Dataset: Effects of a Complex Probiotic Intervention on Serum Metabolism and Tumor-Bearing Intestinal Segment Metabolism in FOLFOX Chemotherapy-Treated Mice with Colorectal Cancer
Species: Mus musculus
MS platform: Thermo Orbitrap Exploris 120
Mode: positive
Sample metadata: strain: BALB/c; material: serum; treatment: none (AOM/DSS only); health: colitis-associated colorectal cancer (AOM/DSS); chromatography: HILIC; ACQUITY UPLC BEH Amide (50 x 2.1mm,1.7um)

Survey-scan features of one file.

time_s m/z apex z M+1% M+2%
168 127.039 7.9e4 - - -
168 166.097 6.4e4 - - -
168 149.071 6.2e4 - - -
169 435.058 2.6e6 1 13 31
169 282.013 2.4e6 1 7 -
169 191.039 6.7e5 - - -
169 294.069 6.2e5 - - -
169 151.039 6.0e5 - - -
169 245.149 4.9e5 - - -
169 459.102 4.3e5 - - -
169 158.996 3.4e5 - - -
169 117.102 3.1e5 - - -
169 364.055 3.0e5 - - -
169 309.050 2.3e5 - - -
169 292.051 2.3e5 - - -
169 615.122 1.8e5 - - -
169 544.118 1.8e5 - - -
169 339.060 1.7e5 - - -
169 154.026 1.7e5 - - -
169 254.994 1.7e5 - - -
169 130.526 1.7e5 - - -
169 312.079 1.3e5 - - -
169 182.081 7.6e4 - - -
169 252.157 7.0e4 - - -
170 383.116 1.5e6 1 13 -
170 552.330 9.6e5 - - -
170 286.107 3.6e5 - - -
170 212.114 2.8e5 - - -
170 286.090 2.5e5 - - -
170 386.124 1.9e5 - - -
170 292.127 8.9e4 - - -
170 187.079 8.1e4 - - -
170 549.803 2.1e6 - - -
170 262.551 1.5e6 - - -
170 278.076 1.2e6 - - -
170 259.115 7.4e5 - - -
170 256.095 7.0e5 - - -
170 530.830 6.8e5 - - -
170 541.815 6.7e5 2 65 -
170 274.570 6.1e5 - - -
170 363.090 5.1e5 1 16 -
170 294.050 3.5e5 - - -
170 103.087 1.6e5 - - -
170 202.069 1.6e5 - - -
170 330.098 1.2e5 - - -
170 386.288 1.0e5 - - -
170 197.140 9.8e4 - - -
171 104.053 2.5e6 1 4 4
171 328.055 1.6e6 - - -
171 524.096 1.3e6 - - -
171 102.055 4.1e5 - - -
171 346.222 3.8e5 - - -
171 144.982 3.7e5 - - -
171 319.103 2.9e5 - - -
171 188.082 1.9e5 - - -
171 273.005 1.4e5 - - -
171 348.134 1.2e5 - - -
171 161.128 1.2e5 - - -
171 87.026 1.0e5 - - -
171 397.079 9.5e4 - - -
172 148.097 1.7e6 - - -
172 116.071 6.8e5 - - -
172 239.100 6.7e5 - - -
172 264.062 2.5e5 - - -
172 297.121 2.3e5 - - -
172 151.058 2.1e5 - - -
172 221.092 1.6e6 1 10 -
172 156.077 7.9e5 - - -
172 218.092 4.4e5 - - -
172 184.073 3.7e5 - - -
172 249.085 2.7e5 - - -
172 234.087 2.2e5 - - -
172 242.079 1.8e5 - - -
172 835.583 1.8e5 - - -
172 781.562 1.6e5 2 131 -
172 656.546 1.6e5 - - -
172 129.102 1.5e5 - - -
172 950.603 1.5e5 - - -
172 309.166 1.4e5 - - -
172 170.092 1.2e5 - - -
173 523.048 2.9e6 1 18 16
173 751.095 2.2e6 1 21 30
173 398.033 2.1e6 - - -
173 163.978 2.0e6 - - -
173 376.051 1.8e6 - - -
173 876.110 1.5e6 1 28 34
173 108.011 1.5e6 - - -
173 585.555 9.3e5 1 44 -
173 648.062 9.3e5 1 35 22
173 127.021 7.6e5 - - -
173 593.539 7.3e5 1 36 -
173 1018.153 5.9e5 - - -
173 688.588 5.6e5 1 51 -
173 656.046 5.1e5 1 60 -
173 697.101 4.7e5 1 65 -
173 710.568 4.7e5 1 59 -
173 768.122 4.4e5 - - -
173 718.554 4.4e5 1 55 -
173 832.577 4.4e5 1 71 -
173 1023.105 3.9e5 1 68 46
173 781.062 3.7e5 1 56 -
173 896.083 3.7e5 1 50 94
173 101.071 3.7e5 - - -
173 127.019 3.5e5 - - -
173 895.084 3.3e5 - - -
173 1021.095 3.2e5 1 63 -
173 273.018 2.9e5 - - -
173 586.056 2.8e5 - - -
173 541.016 2.7e5 - - -
173 237.087 2.7e5 - - -
173 150.000 2.6e5 - - -
173 236.103 2.6e5 - - -
173 957.590 2.5e5 1 80 -
173 824.592 2.4e5 1 77 -
173 219.076 2.4e5 - - -
173 708.062 2.4e5 - - -
173 887.098 2.2e5 2 55 -
173 1020.092 2.1e5 - - -
173 836.581 2.0e5 - - -
173 518.093 1.9e5 - - -
173 145.097 1.8e5 - - -
173 594.039 1.8e5 - - -
173 961.595 1.7e5 - - -
173 895.581 1.7e5 - - -
173 960.596 1.6e5 - - -
173 235.071 1.5e5 - - -
173 844.568 1.5e5 - - -
173 938.424 1.4e5 - - -
173 648.563 1.3e5 - - -
173 958.086 1.3e5 2 155 -
173 777.066 1.3e5 - - -
173 813.408 1.3e5 - - -
173 969.582 1.2e5 - - -
173 1039.078 1.1e5 - - -
173 113.046 8.2e4 - - -
174 157.097 2.4e6 - - -
174 143.118 1.9e6 - - -
174 645.055 8.0e5 - - -
174 120.048 7.9e5 - - -
174 707.562 6.9e5 1 58 -
174 770.069 5.5e5 1 78 31
174 700.575 3.6e5 - - -
174 274.165 3.4e5 - - -
174 638.068 3.0e5 - - -
174 762.082 3.0e5 2 67 -
174 190.082 1.8e5 - - -
174 130.050 1.7e5 - - -
174 843.569 1.6e5 - - -
174 255.134 1.5e5 - - -
174 833.074 1.5e5 1 67 -
174 1020.596 1.3e5 - - -
174 269.057 1.1e5 - - -
174 1031.089 1.1e5 - - -
174 112.050 1.1e5 - - -
174 147.113 2.5e6 - - -
174 582.547 1.4e6 1 47 -
174 89.035 1.4e6 - - -
174 171.076 9.8e5 - - -
174 520.039 8.8e5 1 49 -
174 574.559 6.4e5 2 40 -
174 162.076 6.3e5 - - -
174 646.053 5.5e5 1 28 -
174 699.576 5.0e5 2 49 -
174 583.048 4.6e5 1 37 -
174 637.069 4.3e5 - - -
174 249.098 3.7e5 - - -
174 914.060 3.6e5 - - -
174 168.044 3.6e5 - - -
174 458.033 3.1e5 - - -
174 575.557 3.0e5 2 53 -
174 645.556 2.9e5 1 67 -
174 168.077 2.6e5 - - -
174 266.054 2.4e5 - - -
174 520.541 2.3e5 - - -
174 770.566 2.1e5 - - -
174 241.080 1.7e5 - - -
174 726.538 1.5e5 - - -
174 127.123 1.5e5 - - -
174 168.066 1.3e5 - - -
174 183.076 1.1e5 - - -
175 398.021 2.7e6 1 20 28
175 180.087 1.5e6 - - -
175 332.517 1.3e6 - - -
175 397.021 1.2e6 - - -
175 457.532 1.1e6 1 43 -
175 198.097 1.1e6 - - -
175 396.524 1.1e6 - - -
175 106.086 9.6e5 - - -
175 579.082 7.9e5 - - -
175 324.529 6.9e5 - - -
175 664.030 5.9e5 1 29 23
175 276.155 5.9e5 - - -
175 789.046 5.8e5 1 31 35
175 244.108 4.7e5 - - -
175 271.007 4.6e5 - - -
175 404.510 4.4e5 2 47 -
175 250.080 4.3e5 - - -
175 160.097 4.3e5 - - -
175 352.129 4.3e5 - - -
175 270.511 3.8e5 - - -
175 330.010 3.3e5 - - -
175 99.092 3.2e5 - - -
175 297.535 3.1e5 - - -
175 227.103 3.0e5 - - -
175 152.071 3.0e5 - - -
175 404.011 2.8e5 - - -
175 531.028 2.6e5 - - -
175 354.145 2.1e5 - - -
175 160.037 2.0e5 - - -
175 306.994 2.0e5 - - -
175 145.050 2.0e5 - - -
175 144.066 1.9e5 - - -
175 178.071 1.3e5 - - -
175 114.055 1.2e5 - - -
175 228.098 1.2e5 - - -
175 127.039 1.2e5 - - -
175 602.521 1.0e5 - - -
175 183.113 1.0e5 - - -
175 97.028 9.8e4 - - -
176 200.044 2.7e6 2 14 -
176 328.055 2.5e6 1 19 15
176 137.071 2.5e6 1 8 -
176 524.096 2.3e6 1 18 -
176 290.076 2.2e6 2 21 -
176 462.077 1.5e6 - - -
176 453.070 1.5e6 1 36 25
176 172.520 1.1e6 - - -
176 288.983 6.4e5 - - -
176 435.058 6.1e5 - - -
176 204.995 5.1e5 - - -
176 235.027 4.8e5 - - -
176 266.036 4.8e5 - - -
176 151.039 2.9e5 - - -
176 273.006 2.8e5 - - -
176 459.102 2.1e5 - - -
176 140.068 1.9e5 - - -
176 276.101 1.9e5 - - -
176 223.006 1.7e5 - - -
176 246.022 1.7e5 - - -
176 84.044 1.7e5 - - -
176 314.033 1.6e5 - - -
176 222.968 1.5e5 - - -
176 399.080 1.5e5 - - -
176 409.112 1.3e5 - - -
176 348.078 1.0e5 - - -
176 282.013 1.2e6 - - -
176 390.106 1.2e6 - - -
176 74.024 5.9e5 - - -
176 307.026 2.3e5 - - -
176 323.040 2.0e5 - - -
176 202.108 1.7e5 - - -
176 184.003 1.4e5 - - -
176 189.018 1.4e5 - - -
176 219.018 1.4e5 - - -
176 280.042 9.5e4 - - -
176 277.089 9.1e4 - - -
176 309.043 8.8e4 - - -
176 323.000 8.1e4 - - -
177 406.080 1.1e6 - - -
177 243.095 7.6e5 - - -
177 263.074 6.6e5 - - -
177 363.090 4.9e5 - - -
177 153.088 3.3e5 - - -
177 430.162 2.9e5 - - -
177 302.085 2.7e5 - - -
177 169.986 1.9e5 - - -
177 330.098 1.2e5 - - -
177 185.960 1.2e5 - - -
177 259.069 1.1e5 - - -
177 184.046 8.6e4 - - -
177 158.165 8.1e4 - - -
177 116.082 6.6e4 - - -
178 127.098 8.8e5 - - -
178 169.058 6.2e5 - - -
178 145.134 5.1e5 - - -
178 379.064 3.4e5 - - -
178 102.037 3.3e5 - - -
178 429.058 2.3e5 - - -
178 318.059 2.3e5 - - -
178 232.118 1.6e5 - - -
178 184.090 1.3e5 - - -
178 363.145 1.0e5 - - -
178 360.127 9.4e4 - - -
178 141.005 7.9e4 - - -
178 166.051 7.4e4 - - -
178 225.207 7.2e4 - - -
178 290.269 6.8e4 - - -
178 171.113 6.2e4 - - -
178 345.135 6.2e4 - - -
178 75.055 6.0e4 - - -
178 275.277 5.5e4 - - -
178 191.106 5.4e4 - - -
178 92.017 5.4e4 - - -
178 103.087 5.3e4 - - -
178 162.113 6.5e5 - - -
178 262.165 5.4e5 - - -
178 129.066 3.7e5 - - -
178 196.023 2.7e5 - - -
178 200.023 2.5e5 - - -
178 216.054 2.5e5 - - -
178 189.160 1.9e5 - - -
178 497.320 1.8e5 - - -
178 232.154 1.6e5 - - -
178 119.084 1.6e5 - - -
178 279.048 1.5e5 - - -
178 142.086 1.4e5 - - -
178 200.077 1.3e5 - - -
178 126.990 1.2e5 - - -
178 183.085 1.2e5 - - -
178 234.027 1.2e5 - - -
178 346.072 1.0e5 - - -
178 302.063 9.4e4 - - -
178 116.986 9.2e4 - - -
178 309.138 9.2e4 - - -
178 198.124 9.1e4 - - -
178 100.076 8.9e4 - - -
178 172.097 8.6e4 - - -
178 356.147 7.6e4 - - -
178 157.975 7.4e4 - - -
178 279.093 7.1e4 - - -
178 216.134 6.5e4 - - -
178 145.109 6.4e4 - - -
178 570.458 6.4e4 - - -
178 417.240 6.0e4 - - -
178 88.022 5.8e4 - - -
178 175.985 5.6e4 - - -
179 188.128 2.3e6 - - -
179 144.102 7.8e5 - - -
179 375.098 7.6e5 1 17 -
179 130.098 6.9e5 - - -
179 446.136 4.4e5 - - -
179 402.098 3.1e5 - - -
179 304.061 2.1e5 - - -
179 112.087 1.8e5 - - -
179 197.140 1.2e5 - - -
179 473.136 1.1e5 - - -
179 331.061 1.0e5 - - -
179 180.979 9.8e4 - - -
179 517.173 9.1e4 - - -
179 308.101 8.4e4 - - -
179 303.066 7.6e4 - - -
179 305.045 7.1e4 - - -
179 350.112 6.4e4 - - -
179 170.129 5.3e4 - - -
180 318.191 1.3e6 - - -
180 241.155 8.5e5 - - -
180 276.180 6.4e5 - - -
180 199.059 2.6e5 - - -
180 180.102 2.4e5 - - -
180 281.090 1.2e5 - - -
180 100.112 6.9e4 - - -
180 267.110 1.5e6 - - -
180 182.081 7.1e5 - - -
180 156.042 7.1e5 - - -
180 226.084 2.5e5 - - -
180 380.256 1.5e5 - - -
181 193.998 2.9e6 1 5 15
181 392.906 1.2e6 1 11 25
181 294.929 1.1e6 1 7 -
181 279.110 8.7e5 - - -
181 278.952 5.7e5 1 17 31
181 85.028 5.5e5 - - -
181 205.121 4.0e5 - - -
181 145.050 3.7e5 - - -
181 256.982 3.6e5 - - -
181 257.993 3.5e5 - - -
181 350.896 3.4e5 - - -
181 429.887 2.8e5 - - -
181 196.952 2.6e5 - - -
181 347.941 2.5e5 - - -
181 226.105 2.4e5 - - -
181 201.934 2.2e5 - - -
181 225.970 1.6e5 - - -
181 312.902 1.5e5 - - -
181 178.951 1.4e5 - - -
181 550.676 1.3e5 - - -
181 165.930 8.3e4 - - -
182 544.175 2.5e6 - - -
182 397.114 1.9e6 1 18 12
182 316.920 1.4e6 1 7 22
182 766.720 1.1e6 - - -
182 218.943 1.0e6 - - -
182 389.952 9.9e5 - - -
182 139.915 6.6e5 - - -
182 166.951 6.4e5 - - -
182 668.737 6.2e5 1 39 54
182 291.975 5.8e5 - - -
182 490.883 5.6e5 - - -
182 376.929 5.5e5 1 26 36
182 768.701 5.2e5 - - -
182 530.825 4.5e5 1 45 41
182 487.930 4.0e5 - - -
182 140.936 3.5e5 - - -
182 610.851 3.3e5 - - -
182 670.719 3.3e5 - - -
182 632.762 2.9e5 - - -
182 552.809 2.9e5 - - -
182 650.787 2.8e5 - - -
182 391.950 2.8e5 - - -
182 474.803 2.6e5 - - -
